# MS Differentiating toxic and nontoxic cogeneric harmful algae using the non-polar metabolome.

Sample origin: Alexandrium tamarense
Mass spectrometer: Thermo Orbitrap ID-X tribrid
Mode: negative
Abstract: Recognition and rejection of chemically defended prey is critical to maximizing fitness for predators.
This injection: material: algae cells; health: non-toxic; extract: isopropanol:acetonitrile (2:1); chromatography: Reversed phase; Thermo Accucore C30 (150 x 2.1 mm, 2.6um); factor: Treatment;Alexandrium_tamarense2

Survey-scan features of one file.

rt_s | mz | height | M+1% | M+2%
151 | 632.302 | 2.1e5 | - | -
151 | 683.546 | 1.9e5 | - | -
151 | 581.515 | 1.9e5 | - | -
151 | 472.321 | 1.9e5 | - | -
151 | 962.637 | 1.7e5 | 85 | -
151 | 789.494 | 1.5e5 | - | -
151 | 411.312 | 1.3e5 | - | -
151 | 259.002 | 1.2e5 | - | -
151 | 570.481 | 1.2e5 | - | -
152 | 581.329 | 6.9e5 | - | -
152 | 807.494 | 5.6e5 | 50 | -
152 | 641.315 | 4.7e5 | - | -
152 | 518.326 | 4.6e5 | 30 | -
152 | 488.266 | 3.3e5 | - | -
152 | 311.259 | 3.2e5 | - | -
152 | 772.477 | 3.1e5 | 38 | -
152 | 546.345 | 3.0e5 | - | -
152 | 898.573 | 2.8e5 | - | -
152 | 995.192 | 2.7e5 | - | -
152 | 809.630 | 2.6e5 | - | -
152 | 1861.095 | 2.4e5 | 55 | -
152 | 544.329 | 2.0e5 | - | -
152 | 930.044 | 1.9e5 | - | -
152 | 912.561 | 1.9e5 | - | -
152 | 898.606 | 1.8e5 | - | -
152 | 508.298 | 1.7e5 | - | -
152 | 458.349 | 1.6e5 | - | -
152 | 778.457 | 1.6e5 | - | -
152 | 881.636 | 1.5e5 | - | -
152 | 755.568 | 1.4e5 | - | -
152 | 666.503 | 1.3e5 | - | -
152 | 684.477 | 1.2e5 | - | -
152 | 749.379 | 1.2e5 | - | -
152 | 427.379 | 1.2e5 | - | -
152 | 391.001 | 1.2e5 | - | -
152 | 961.582 | 5.0e5 | 52 | -
152 | 555.329 | 4.7e5 | - | -
152 | 735.450 | 4.5e5 | 49 | -
152 | 772.501 | 4.1e5 | 59 | -
152 | 772.454 | 3.5e5 | 47 | 54
152 | 803.474 | 2.9e5 | 66 | -
152 | 891.467 | 2.0e5 | - | -
152 | 641.499 | 2.0e5 | - | -
152 | 749.440 | 2.0e5 | - | -
152 | 341.269 | 1.9e5 | - | -
152 | 535.402 | 1.7e5 | - | -
153 | 479.411 | 7.7e5 | 31 | -
153 | 951.553 | 5.5e5 | 57 | 95
153 | 491.411 | 5.1e5 | 37 | -
153 | 1075.559 | 4.9e5 | 54 | -
153 | 641.107 | 4.9e5 | 45 | 25
153 | 549.454 | 4.4e5 | - | -
153 | 805.478 | 4.0e5 | 59 | -
153 | 1137.587 | 3.8e5 | 58 | -
153 | 1029.570 | 3.2e5 | 30 | -
153 | 671.391 | 2.4e5 | 63 | -
153 | 855.595 | 2.2e5 | - | -
153 | 577.395 | 1.4e5 | - | -
153 | 669.375 | 1.4e5 | - | -
153 | 830.478 | 1.4e5 | - | -
153 | 291.008 | 1.3e5 | - | -
153 | 650.463 | 7.7e5 | 37 | -
153 | 499.365 | 3.8e5 | - | -
153 | 742.466 | 2.4e5 | - | -
153 | 729.459 | 2.1e5 | 41 | -
153 | 1465.970 | 1.9e5 | - | -
153 | 878.601 | 1.6e5 | - | -
153 | 619.494 | 1.3e5 | - | -
153 | 655.443 | 1.3e5 | - | -
153 | 831.527 | 1.2e5 | - | -
154 | 685.432 | 5.2e5 | 43 | -
154 | 521.459 | 4.0e5 | 39 | -
154 | 681.458 | 3.8e5 | - | -
154 | 523.474 | 3.8e5 | 37 | -
154 | 961.517 | 3.2e5 | 67 | -
154 | 799.456 | 2.1e5 | - | -
154 | 669.531 | 2.0e5 | - | -
154 | 737.464 | 1.7e5 | - | -
154 | 738.467 | 1.5e5 | - | -
154 | 811.488 | 1.3e5 | - | -
154 | 830.564 | 1.3e5 | - | -
154 | 613.386 | 1.3e5 | - | -
154 | 709.432 | 4.6e5 | - | -
154 | 949.517 | 3.8e5 | 68 | -
154 | 693.452 | 3.4e5 | 57 | -
154 | 438.367 | 2.4e5 | - | -
154 | 609.400 | 2.0e5 | - | -
155 | 669.437 | 3.5e5 | 44 | -
155 | 1902.035 | 2.7e5 | 133 | -
155 | 876.585 | 2.7e5 | 66 | -
155 | 629.381 | 2.6e5 | - | -
155 | 927.512 | 2.3e5 | - | -
155 | 421.369 | 1.5e5 | - | -
156 | 963.488 | 4.2e5 | 45 | -
156 | 498.425 | 3.5e5 | - | -
156 | 868.507 | 1.4e5 | - | -
156 | 710.435 | 2.2e5 | - | -
156 | 590.427 | 2.0e5 | - | -
156 | 735.578 | 1.5e5 | - | -
156 | 633.510 | 1.3e5 | - | -
157 | 767.450 | 4.4e5 | - | -
157 | 869.575 | 4.4e5 | 57 | -
157 | 529.366 | 3.6e5 | 46 | -
157 | 653.380 | 1.4e5 | - | -
157 | 763.479 | 1.3e5 | - | -
157 | 595.494 | 7.6e5 | 47 | -
157 | 375.315 | 6.1e5 | - | -
157 | 425.400 | 5.9e5 | 24 | -
157 | 625.505 | 5.8e5 | - | -
157 | 637.505 | 5.5e5 | - | -
157 | 507.443 | 5.5e5 | 42 | -
157 | 505.427 | 4.7e5 | 31 | -
157 | 511.401 | 4.5e5 | 34 | -
157 | 611.489 | 4.3e5 | - | -
157 | 475.328 | 3.9e5 | - | -
157 | 667.515 | 3.9e5 | - | -
157 | 678.495 | 3.7e5 | 50 | -
157 | 663.520 | 3.5e5 | 42 | -
157 | 483.443 | 3.4e5 | - | -
157 | 685.407 | 3.2e5 | 53 | -
157 | 635.525 | 3.1e5 | - | -
157 | 705.458 | 3.0e5 | 49 | -
157 | 621.509 | 2.9e5 | - | -
157 | 582.481 | 2.8e5 | - | -
157 | 583.494 | 2.7e5 | - | -
157 | 723.578 | 2.7e5 | - | -
157 | 459.362 | 2.6e5 | - | -
157 | 765.589 | 2.6e5 | - | -
157 | 679.552 | 2.4e5 | - | -
157 | 547.377 | 2.4e5 | - | -
157 | 775.456 | 2.3e5 | - | -
157 | 608.497 | 2.2e5 | - | -
157 | 1112.922 | 2.1e5 | - | -
157 | 737.594 | 2.0e5 | - | -
157 | 641.381 | 1.9e5 | - | -
157 | 567.499 | 1.9e5 | - | -
157 | 707.474 | 1.8e5 | - | -
157 | 761.390 | 1.8e5 | - | -
157 | 793.583 | 1.7e5 | - | -
157 | 293.176 | 1.7e5 | - | -
157 | 753.589 | 1.7e5 | - | -
157 | 673.408 | 1.5e5 | - | -
157 | 694.490 | 1.4e5 | - | -
157 | 556.466 | 1.3e5 | - | -
157 | 795.600 | 1.3e5 | - | -
157 | 809.615 | 1.2e5 | - | -
157 | 705.567 | 1.2e5 | - | -
158 | 609.510 | 7.7e5 | 44 | -
158 | 593.478 | 7.3e5 | 41 | -
158 | 469.390 | 6.9e5 | - | -
158 | 881.509 | 6.9e5 | 48 | -
158 | 651.520 | 5.7e5 | 33 | -
158 | 569.478 | 5.2e5 | 48 | -
158 | 553.483 | 4.9e5 | 38 | -
158 | 665.536 | 4.5e5 | - | -
158 | 539.469 | 4.2e5 | 33 | -
158 | 729.178 | 4.2e5 | - | -
158 | 773.440 | 4.1e5 | - | -
158 | 736.453 | 3.8e5 | - | -
158 | 895.554 | 3.8e5 | 87 | -
158 | 667.552 | 3.8e5 | - | -
158 | 711.448 | 3.7e5 | 57 | -
158 | 594.395 | 3.7e5 | - | -
158 | 883.590 | 3.7e5 | 48 | -
158 | 693.437 | 3.6e5 | 48 | -
158 | 723.484 | 3.6e5 | - | -
158 | 695.547 | 3.5e5 | - | -
158 | 173.435 | 3.3e5 | - | -
158 | 767.510 | 3.2e5 | 34 | -
158 | 772.477 | 3.2e5 | - | -
158 | 653.536 | 3.1e5 | - | -
158 | 231.932 | 3.0e5 | - | -
158 | 693.531 | 3.0e5 | 43 | -
158 | 477.344 | 3.0e5 | - | -
158 | 623.525 | 2.8e5 | - | -
158 | 721.562 | 2.7e5 | 65 | -
158 | 709.562 | 2.7e5 | 47 | -
158 | 751.573 | 2.7e5 | 42 | -
158 | 761.488 | 2.7e5 | - | -
158 | 658.472 | 2.6e5 | - | -
158 | 761.466 | 2.5e5 | - | -
158 | 680.474 | 2.5e5 | - | -
158 | 611.525 | 2.4e5 | - | -
158 | 563.468 | 2.3e5 | - | -
158 | 725.557 | 2.2e5 | - | -
158 | 897.504 | 2.2e5 | - | -
158 | 779.604 | 2.2e5 | - | -
158 | 771.425 | 2.2e5 | - | -
158 | 731.474 | 2.1e5 | - | -
158 | 377.312 | 2.1e5 | - | -
158 | 580.502 | 2.1e5 | - | -
158 | 684.505 | 2.0e5 | - | -
158 | 775.437 | 1.9e5 | - | -
158 | 739.573 | 1.9e5 | - | -
158 | 691.552 | 1.9e5 | - | -
158 | 772.429 | 1.8e5 | - | -
158 | 679.442 | 1.8e5 | - | -
158 | 631.458 | 1.7e5 | - | -
158 | 717.435 | 1.7e5 | - | -
158 | 807.451 | 1.7e5 | - | -
